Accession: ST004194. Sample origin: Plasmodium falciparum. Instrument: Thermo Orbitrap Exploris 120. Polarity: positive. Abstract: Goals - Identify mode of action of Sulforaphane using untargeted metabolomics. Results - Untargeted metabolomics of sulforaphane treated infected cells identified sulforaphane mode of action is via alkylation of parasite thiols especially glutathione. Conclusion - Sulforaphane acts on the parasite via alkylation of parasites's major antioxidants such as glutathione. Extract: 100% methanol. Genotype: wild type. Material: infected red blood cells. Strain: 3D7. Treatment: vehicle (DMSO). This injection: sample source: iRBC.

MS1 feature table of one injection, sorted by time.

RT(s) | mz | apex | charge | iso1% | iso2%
1088 | 664.420 | 8.6e5 | - | - | -
1088 | 685.132 | 8.2e5 | - | - | -
1088 | 670.980 | 7.5e5 | - | - | -
1088 | 690.547 | 7.4e5 | - | - | -
1088 | 749.247 | 6.8e5 | - | - | -
1089 | 453.382 | 1.8e6 | 1 | 40 | -
1089 | 654.315 | 1.7e6 | - | - | -
1089 | 672.026 | 1.5e6 | - | - | -
1089 | 656.415 | 1.4e6 | - | - | -
1089 | 640.406 | 8.8e5 | - | - | -
1089 | 720.009 | 8.6e5 | - | - | -
1089 | 496.380 | 7.4e5 | 2 | 84 | -
1089 | 401.248 | 6.5e5 | - | - | -
1089 | 788.543 | 5.7e5 | - | - | -
1089 | 812.544 | 5.7e5 | - | - | -
1089 | 666.199 | 5.4e5 | - | - | -
1089 | 137.346 | 5.1e5 | - | - | -
1090 | 676.524 | 1.0e6 | - | - | -
1090 | 660.599 | 1.0e6 | - | - | -
1090 | 648.409 | 9.8e5 | - | - | -
1090 | 695.507 | 8.1e5 | - | - | -
1090 | 296.225 | 5.2e5 | - | - | -
1090 | 680.985 | 5.2e5 | - | - | -
1091 | 453.310 | 2.3e6 | 1 | 28 | -
1091 | 636.402 | 1.9e6 | - | - | -
1091 | 632.401 | 1.7e6 | - | - | -
1091 | 689.433 | 1.6e6 | - | - | -
1091 | 632.201 | 1.5e6 | - | - | -
1091 | 640.905 | 1.3e6 | - | - | -
1091 | 566.428 | 1.1e6 | 2 | 70 | -
1091 | 705.445 | 1.0e6 | - | - | -
1091 | 796.623 | 9.2e5 | - | - | -
1091 | 624.306 | 8.7e5 | - | - | -
1091 | 227.185 | 8.7e5 | - | - | -
1091 | 649.413 | 7.7e5 | - | - | -
1091 | 457.355 | 6.6e5 | - | - | -
1091 | 467.360 | 5.4e5 | - | - | -
1091 | 552.448 | 5.2e5 | - | - | -
1091 | 453.491 | 4.6e5 | - | - | -
1091 | 644.461 | 4.1e5 | - | - | -
1092 | 676.328 | 1.7e6 | - | - | -
1092 | 636.314 | 1.7e6 | - | - | -
1092 | 453.304 | 1.6e6 | - | - | -
1092 | 654.014 | 1.5e6 | - | - | -
1092 | 453.389 | 1.4e6 | - | - | -
1092 | 684.933 | 1.2e6 | - | - | -
1092 | 680.728 | 1.2e6 | - | - | -
1092 | 660.325 | 1.0e6 | - | - | -
1092 | 640.313 | 8.6e5 | - | - | -
1092 | 436.335 | 7.2e5 | - | - | -
1092 | 715.228 | 7.0e5 | - | - | -
1092 | 675.984 | 7.0e5 | - | - | -
1093 | 679.561 | 2.1e6 | - | - | -
1093 | 628.437 | 1.9e6 | - | - | -
1093 | 718.538 | 1.6e6 | - | - | -
1093 | 644.317 | 1.1e6 | - | - | -
1093 | 653.913 | 1.0e6 | - | - | -
1093 | 624.396 | 9.6e5 | - | - | -
1093 | 640.704 | 9.3e5 | 2 | 75 | -
1093 | 695.326 | 7.8e5 | - | - | -
1093 | 113.337 | 7.1e5 | - | - | -
1093 | 470.342 | 7.0e5 | - | - | -
1093 | 195.123 | 5.9e5 | - | - | -
1093 | 749.581 | 5.3e5 | - | - | -
1094 | 700.329 | 1.8e6 | - | - | -
1094 | 662.918 | 1.5e6 | - | - | -
1094 | 658.415 | 1.5e6 | 2 | 60 | -
1094 | 667.221 | 1.4e6 | - | - | -
1094 | 662.818 | 1.3e6 | - | - | -
1094 | 640.806 | 1.3e6 | - | - | -
1094 | 667.523 | 1.2e6 | - | - | -
1094 | 614.491 | 7.7e5 | - | - | -
1094 | 759.142 | 7.7e5 | - | - | -
1094 | 675.926 | 7.6e5 | 2 | 129 | -
1094 | 410.327 | 7.3e5 | - | - | -
1094 | 636.504 | 6.5e5 | - | - | -
1094 | 693.939 | 5.0e5 | - | - | -
1094 | 658.516 | 1.5e6 | - | - | -
1094 | 676.125 | 1.3e6 | - | - | -
1094 | 645.508 | 1.2e6 | - | - | -
1094 | 680.629 | 1.2e6 | - | - | -
1094 | 441.344 | 1.2e6 | - | - | -
1094 | 698.039 | 1.1e6 | - | - | -
1094 | 453.277 | 1.0e6 | - | - | -
1094 | 705.334 | 9.5e5 | - | - | -
1094 | 624.215 | 9.0e5 | - | - | -
1094 | 652.503 | 8.6e5 | - | - | -
1094 | 754.141 | 8.2e5 | - | - | -
1094 | 641.107 | 8.1e5 | - | - | -
1094 | 645.106 | 7.3e5 | - | - | -
1094 | 467.324 | 6.2e5 | - | - | -
1094 | 383.798 | 5.4e5 | - | - | -
1094 | 785.742 | 5.3e5 | - | - | -
1094 | 745.557 | 3.8e5 | - | - | -
1095 | 671.624 | 1.7e6 | - | - | -
1095 | 658.717 | 1.4e6 | - | - | -
1095 | 665.975 | 1.0e6 | - | - | -
1095 | 632.305 | 9.3e5 | - | - | -
1095 | 719.674 | 9.1e5 | - | - | -
1095 | 453.416 | 8.4e5 | - | - | -
